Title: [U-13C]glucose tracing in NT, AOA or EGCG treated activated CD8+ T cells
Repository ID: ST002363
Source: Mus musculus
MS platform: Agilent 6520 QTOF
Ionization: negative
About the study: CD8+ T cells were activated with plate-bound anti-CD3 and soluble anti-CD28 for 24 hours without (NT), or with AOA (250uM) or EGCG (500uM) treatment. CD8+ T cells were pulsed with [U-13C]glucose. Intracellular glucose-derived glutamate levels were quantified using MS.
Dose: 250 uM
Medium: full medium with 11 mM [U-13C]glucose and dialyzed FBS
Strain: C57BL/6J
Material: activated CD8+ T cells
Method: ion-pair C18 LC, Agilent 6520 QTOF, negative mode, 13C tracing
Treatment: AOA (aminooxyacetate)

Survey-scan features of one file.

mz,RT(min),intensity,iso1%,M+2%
423.003,1.14,1.5e3,-,-
268.999,1.15,1.5e3,-,-
180.984,1.16,2.0e3,-,-
301.000,1.16,1.7e3,-,-
345.001,1.16,1.3e3,-,-
264.990,1.16,2.4e3,-,-
357.001,1.16,1.6e3,-,-
264.934,1.17,3.6e3,-,-
317.002,1.17,1.3e3,-,-
223.006,1.18,1.4e3,-,-
162.988,1.19,1.6e3,-,-
357.004,1.19,1.6e3,-,-
180.987,1.19,2.0e3,-,-
289.003,1.19,1.5e3,-,-
395.002,1.19,1.4e3,-,-
271.003,1.20,1.2e3,-,-
259.000,1.21,3.2e3,-,-
303.003,1.21,1.5e3,-,-
399.004,1.21,1.6e3,-,-
298.999,1.21,1.6e3,-,-
159.006,1.21,1.4e3,-,-
191.006,1.21,1.4e3,-,-
262.996,1.21,1.3e3,-,-
449.010,1.21,1.5e3,-,-
291.005,1.22,3.1e3,-,-
325.002,1.22,2.0e3,-,-
301.005,1.22,1.8e3,-,-
431.001,1.22,1.5e3,-,-
388.997,1.22,1.4e3,-,-
236.993,1.22,1.4e3,-,-
284.999,1.22,1.8e3,-,-
266.999,1.22,1.6e3,-,-
294.999,1.22,1.4e3,-,-
429.004,1.22,1.4e3,-,-
519.011,1.22,1.3e3,-,-
238.998,1.22,1.3e3,-,-
241.005,1.23,2.6e3,-,-
278.994,1.23,1.7e3,-,-
501.013,1.23,1.3e3,-,-
405.007,1.23,2.0e3,-,-
369.002,1.23,2.0e3,-,-
283.003,1.23,1.5e3,-,-
411.007,1.23,1.4e3,-,-
391.001,1.24,2.3e3,-,-
413.007,1.24,1.9e3,-,-
378.998,1.24,1.8e3,-,-
363.004,1.24,1.7e3,-,-
312.999,1.24,1.5e3,-,-
481.005,1.24,1.5e3,18,-
292.998,1.24,1.4e3,-,-
239.057,1.24,1.8e3,-,-
377.004,1.24,1.7e3,-,-
299.004,1.24,1.7e3,-,-
313.002,1.24,1.5e3,-,-
463.011,1.24,1.3e3,-,-
503.006,1.24,1.3e3,-,-
268.996,1.24,2.2e3,-,-
455.006,1.24,1.9e3,-,-
223.012,1.24,1.9e3,-,-
441.002,1.24,1.6e3,-,-
471.004,1.24,1.4e3,-,-
485.011,1.24,1.3e3,-,-
453.007,1.25,1.9e3,-,-
457.006,1.25,1.8e3,-,-
433.008,1.25,1.8e3,-,-
371.002,1.25,1.8e3,-,-
487.009,1.25,1.8e3,-,-
373.003,1.25,2.6e3,-,-
165.040,1.25,1.7e3,-,-
256.997,1.25,1.6e3,-,-
230.999,1.25,1.5e3,-,-
407.003,1.25,1.5e3,-,-
427.006,1.25,1.5e3,-,-
234.996,1.25,1.4e3,-,-
531.000,1.25,1.4e3,-,-
212.996,1.25,1.2e3,-,-
244.994,1.26,3.2e3,-,-
358.999,1.26,2.4e3,-,-
273.011,1.26,2.2e3,-,-
394.999,1.26,2.1e3,-,-
381.000,1.26,2.0e3,-,-
246.999,1.26,2.0e3,-,-
305.010,1.26,2.0e3,-,-
385.002,1.26,2.0e3,-,-
289.006,1.26,1.9e3,-,-
317.000,1.26,1.8e3,-,-
497.013,1.26,1.3e3,-,-
331.000,1.26,1.9e3,-,-
451.014,1.26,1.7e3,-,-
467.006,1.26,1.5e3,-,-
346.999,1.26,1.5e3,-,-
491.006,1.26,1.4e3,-,-
475.009,1.26,1.4e3,-,-
489.006,1.26,1.3e3,-,-
485.005,1.26,1.2e3,-,-
337.006,1.26,2.1e3,-,-
439.006,1.26,1.9e3,-,-
409.001,1.26,1.8e3,19,78
431.006,1.26,1.7e3,-,-
415.007,1.26,1.7e3,-,-
365.006,1.26,1.6e3,-,-
263.000,1.26,1.4e3,-,-
264.991,1.27,2.3e3,-,-
469.010,1.27,1.7e3,-,-
459.005,1.27,1.5e3,-,-
387.008,1.27,2.0e3,-,-
335.003,1.27,1.9e3,-,-
413.004,1.27,1.7e3,-,-
435.004,1.27,1.7e3,-,-
473.005,1.27,1.6e3,-,-
465.010,1.27,1.5e3,-,-
443.005,1.27,1.5e3,-,-
463.005,1.27,1.4e3,-,-
505.008,1.27,1.3e3,-,-
493.007,1.27,1.3e3,-,-
535.010,1.27,1.3e3,-,-
499.008,1.27,1.3e3,26,-
209.003,1.28,2.3e3,-,-
437.008,1.28,2.2e3,-,-
423.004,1.28,2.0e3,-,-
330.996,1.28,1.8e3,-,-
383.006,1.28,1.8e3,-,-
483.010,1.28,1.5e3,-,-
212.994,1.28,1.3e3,-,-
280.996,1.28,2.1e3,-,-
389.003,1.28,1.7e3,-,-
445.004,1.28,1.6e3,-,-
425.004,1.28,1.5e3,-,-
401.005,1.28,2.0e3,-,-
419.011,1.28,2.0e3,-,-
287.003,1.28,1.9e3,-,-
344.997,1.28,1.8e3,-,-
403.007,1.28,1.6e3,-,-
519.012,1.28,1.3e3,-,-
100.999,1.28,1.3e3,-,-
360.998,1.29,2.5e3,14,-
339.002,1.29,2.4e3,-,-
357.000,1.29,2.3e3,-,-
278.989,1.29,2.1e3,-,-
421.008,1.29,1.8e3,-,-
162.992,1.29,1.8e3,-,-
387.012,1.29,1.6e3,-,-
399.007,1.29,1.6e3,-,-
274.996,1.29,1.5e3,-,-
267.004,1.29,1.4e3,-,-
355.007,1.29,2.4e3,-,-
367.003,1.29,1.8e3,-,-
467.008,1.29,1.6e3,-,-
224.998,1.29,1.5e3,-,-
315.004,1.29,1.5e3,-,-
415.012,1.29,1.3e3,-,-
397.004,1.30,1.7e3,-,-
349.003,1.30,1.6e3,-,-
445.008,1.30,1.4e3,-,-
268.993,1.30,2.9e3,-,-
387.006,1.30,1.7e3,-,-
375.002,1.30,2.2e3,-,-
410.999,1.30,1.8e3,-,-
334.999,1.31,1.8e3,-,-
401.011,1.31,1.7e3,-,-
329.001,1.31,1.4e3,-,-
234.993,1.32,1.3e3,-,-
252.998,1.32,1.3e3,-,-
343.002,1.32,2.6e3,13,-
321.005,1.32,1.8e3,-,-
451.013,1.33,1.3e3,-,-
162.991,1.33,2.0e3,-,-
246.999,1.33,1.7e3,-,-
367.005,1.33,1.3e3,-,-
262.995,1.34,1.6e3,-,-
349.000,1.34,1.6e3,-,-
376.998,1.34,1.5e3,-,-
397.001,1.34,1.4e3,-,-
301.000,1.34,2.3e3,-,-
280.994,1.34,1.6e3,-,-
315.004,1.34,1.5e3,-,-
291.003,1.35,2.3e3,-,-
264.993,1.35,2.1e3,-,-
283.003,1.35,1.6e3,-,-
313.004,1.35,1.3e3,-,-
230.992,1.35,1.6e3,-,-
294.996,1.36,1.9e3,-,-
274.993,1.36,1.3e3,-,-
180.981,1.36,1.8e3,-,-
268.994,1.37,2.2e3,-,-
328.997,1.37,1.7e3,-,-
289.001,1.37,1.5e3,-,-
435.003,1.37,1.5e3,-,-
260.992,1.37,1.4e3,-,-
249.972,1.37,1.3e3,-,-
105.960,1.37,1.5e3,-,-
264.935,1.37,1.4e3,-,-
136.891,1.37,1.2e3,-,-
238.996,1.38,1.2e3,-,-
251.000,1.39,2.0e3,-,-
218.991,1.39,2.3e3,-,-
213.007,1.39,1.6e3,-,-
246.994,1.39,1.6e3,-,-
309.000,1.40,3.0e3,-,-
246.999,1.40,1.5e3,-,-
199.805,1.41,2.3e3,-,-
236.991,1.41,1.6e3,-,-
310.998,1.41,1.3e3,-,-
195.810,1.41,4.4e3,-,-
325.002,1.41,2.0e3,-,-
162.987,1.41,1.8e3,-,-
299.000,1.41,1.7e3,-,-
379.003,1.41,1.7e3,-,-
280.999,1.41,1.6e3,-,-
349.001,1.41,1.6e3,-,-
274.997,1.41,1.5e3,-,-
313.001,1.41,1.5e3,-,-
481.002,1.41,1.4e3,-,-
255.005,1.41,1.3e3,-,-
134.894,1.41,3.5e3,-,-
318.999,1.41,2.2e3,-,-
393.001,1.41,2.0e3,-,-
286.998,1.41,1.7e3,-,-
395.001,1.41,1.7e3,-,-
419.012,1.41,1.7e3,-,-
399.006,1.41,1.7e3,-,-
409.002,1.41,1.6e3,-,-
271.006,1.41,1.3e3,-,-
132.922,1.42,3.4e3,-,-
276.995,1.42,2.7e3,-,-
323.006,1.42,2.6e3,-,-
342.999,1.42,2.3e3,-,-
326.997,1.42,2.3e3,-,-
351.001,1.42,2.2e3,-,-
180.981,1.42,2.1e3,-,-
330.997,1.42,2.1e3,-,-
369.001,1.42,2.1e3,-,-
375.004,1.42,2.0e3,-,-
417.008,1.42,1.9e3,-,-
441.005,1.42,1.9e3,-,-
305.005,1.42,1.8e3,-,-
449.006,1.42,1.8e3,-,-
383.009,1.42,1.8e3,-,-
387.007,1.42,1.8e3,-,-
451.007,1.42,1.7e3,-,-
333.005,1.42,1.7e3,-,-
421.007,1.42,1.6e3,-,-
377.004,1.42,1.6e3,-,-
407.003,1.42,1.6e3,-,-
469.011,1.42,1.6e3,-,-
365.009,1.42,1.6e3,-,-
463.010,1.42,1.6e3,-,-
385.004,1.42,1.5e3,22,-
435.007,1.42,1.5e3,-,-
397.006,1.42,1.5e3,-,-
411.005,1.42,1.5e3,-,-
267.004,1.42,1.4e3,-,-
249.976,1.42,1.3e3,-,-
513.012,1.42,1.3e3,-,-
519.015,1.42,1.2e3,-,-
459.013,1.42,1.2e3,-,-
489.006,1.42,1.2e3,-,-
495.012,1.42,1.2e3,-,-
291.006,1.42,2.9e3,-,-
373.004,1.42,2.8e3,-,-
268.996,1.42,2.6e3,-,-
101.933,1.42,2.3e3,-,-
401.009,1.42,2.1e3,18,-
307.000,1.42,2.1e3,-,-
353.003,1.42,1.8e3,-,-
419.007,1.42,1.7e3,-,-
328.999,1.42,1.6e3,-,-
445.004,1.42,1.5e3,-,-
447.005,1.42,1.5e3,-,-
429.008,1.42,1.5e3,-,-
302.999,1.42,1.5e3,-,-
469.015,1.42,1.5e3,-,-
493.009,1.42,1.3e3,-,-
497.016,1.42,1.3e3,-,-
501.010,1.42,1.3e3,-,-
533.015,1.42,1.3e3,-,-
461.011,1.42,1.2e3,-,-
519.008,1.42,1.2e3,-,-
361.000,1.43,2.5e3,-,-
356.999,1.43,2.5e3,-,-
439.005,1.43,1.9e3,-,-
415.008,1.43,1.6e3,23,-
487.014,1.43,1.6e3,-,-
346.873,1.43,1.5e3,-,-
485.009,1.43,1.4e3,-,-
98.945,1.43,1.7e3,-,-
105.960,1.43,1.4e3,-,-
505.010,1.43,1.4e3,-,-
283.265,1.44,2.8e3,-,-
255.232,1.46,1.5e3,-,-
297.245,1.48,1.9e3,-,-
98.945,1.48,1.3e3,-,-
128.013,1.48,1.3e3,-,-
185.082,1.48,3.6e3,-,-
128.010,1.49,1.3e3,-,-
411.010,1.49,1.3e3,-,-
249.976,1.49,1.5e3,-,-
346.872,1.50,1.9e3,-,-
348.869,1.50,1.5e3,-,-
116.927,1.50,2.0e3,-,-
238.987,1.50,1.9e3,-,-
333.004,1.50,1.7e3,-,-
511.011,1.50,1.2e3,-,-
453.009,1.50,1.7e3,-,-
441.010,1.50,1.6e3,-,-
461.004,1.50,1.4e3,-,-
285.001,1.51,1.8e3,-,-
473.003,1.51,1.7e3,-,-
493.011,1.51,1.4e3,-,-
447.014,1.51,1.3e3,-,-
461.013,1.51,1.3e3,-,-
311.004,1.51,1.3e3,-,-
319.001,1.51,2.2e3,-,-
397.000,1.51,1.7e3,-,-
445.009,1.51,1.4e3,-,-
429.008,1.51,1.4e3,-,-
292.998,1.51,1.4e3,-,-
533.013,1.51,1.3e3,-,-
531.010,1.51,1.2e3,-,-
346.999,1.52,2.1e3,-,-
393.004,1.52,2.1e3,-,-
427.003,1.52,1.4e3,-,-
467.013,1.52,1.4e3,-,-
249.149,1.52,3.0e3,28,-
218.991,1.52,2.4e3,-,-
294.999,1.52,2.2e3,-,-
280.997,1.52,1.9e3,-,-
251.000,1.52,1.8e3,-,-
443.005,1.52,1.5e3,-,-
467.006,1.52,1.4e3,-,-
517.011,1.52,1.3e3,-,-
327.001,1.52,2.0e3,-,-
457.008,1.52,1.9e3,-,-
331.001,1.52,1.7e3,-,-
353.008,1.52,1.6e3,-,-
267.005,1.52,1.6e3,-,-
477.014,1.52,1.4e3,-,-
228.997,1.52,1.4e3,-,-
228.994,1.53,1.7e3,-,-
501.013,1.53,1.7e3,-,-
283.003,1.53,1.6e3,-,-
252.996,1.53,1.4e3,-,-
199.803,1.53,1.3e3,-,-
255.011,1.53,1.3e3,-,-
197.807,1.53,2.5e3,-,-
369.002,1.53,2.0e3,-,-
333.001,1.53,2.0e3,-,-
399.007,1.53,1.9e3,-,-
451.011,1.53,1.7e3,-,-
277.143,1.54,3.8e3,19,-
360.999,1.54,2.9e3,-,-
138.019,1.54,2.3e3,-,-
305.005,1.54,1.9e3,-,-
303.003,1.54,1.4e3,-,-
537.012,1.54,1.3e3,-,-
244.993,1.54,3.2e3,-,-
343.001,1.54,3.0e3,-,-
262.998,1.54,2.1e3,-,-
195.810,1.54,2.0e3,-,-
230.997,1.54,1.8e3,-,-
483.009,1.54,1.7e3,-,-
447.010,1.54,1.6e3,-,-
445.007,1.54,1.6e3,-,-
345.000,1.54,2.0e3,-,-
311.000,1.54,1.5e3,-,-
365.010,1.54,1.5e3,-,-
481.007,1.54,1.5e3,-,-
519.015,1.54,1.3e3,-,-
134.894,1.55,3.1e3,-,-
323.003,1.55,2.6e3,-,-
381.003,1.55,2.1e3,-,-
435.006,1.55,2.0e3,-,-
264.994,1.55,2.8e3,-,-
246.998,1.55,2.1e3,-,-
242.995,1.55,1.3e3,-,-
180.988,1.56,2.2e3,-,-
439.007,1.56,2.0e3,-,-
273.011,1.56,1.9e3,-,-
397.004,1.56,1.9e3,-,-
411.003,1.56,1.8e3,-,-
497.015,1.56,1.3e3,-,-
260.995,1.56,1.3e3,-,-
373.004,1.56,3.0e3,-,-
369.005,1.57,2.3e3,-,-
286.999,1.57,2.1e3,-,-
419.011,1.57,2.0e3,-,-
371.004,1.57,1.8e3,-,-
278.994,1.57,1.7e3,-,-
387.010,1.57,2.1e3,-,-
431.006,1.57,2.0e3,-,-
383.012,1.57,1.9e3,-,-
287.002,1.57,1.9e3,-,-
299.001,1.57,1.9e3,-,-
327.000,1.57,1.8e3,-,-
399.011,1.57,1.6e3,-,-
467.011,1.57,1.6e3,-,-
283.007,1.57,1.5e3,-,-
477.009,1.57,1.5e3,-,-
429.007,1.57,1.5e3,-,-
427.007,1.57,1.5e3,-,-
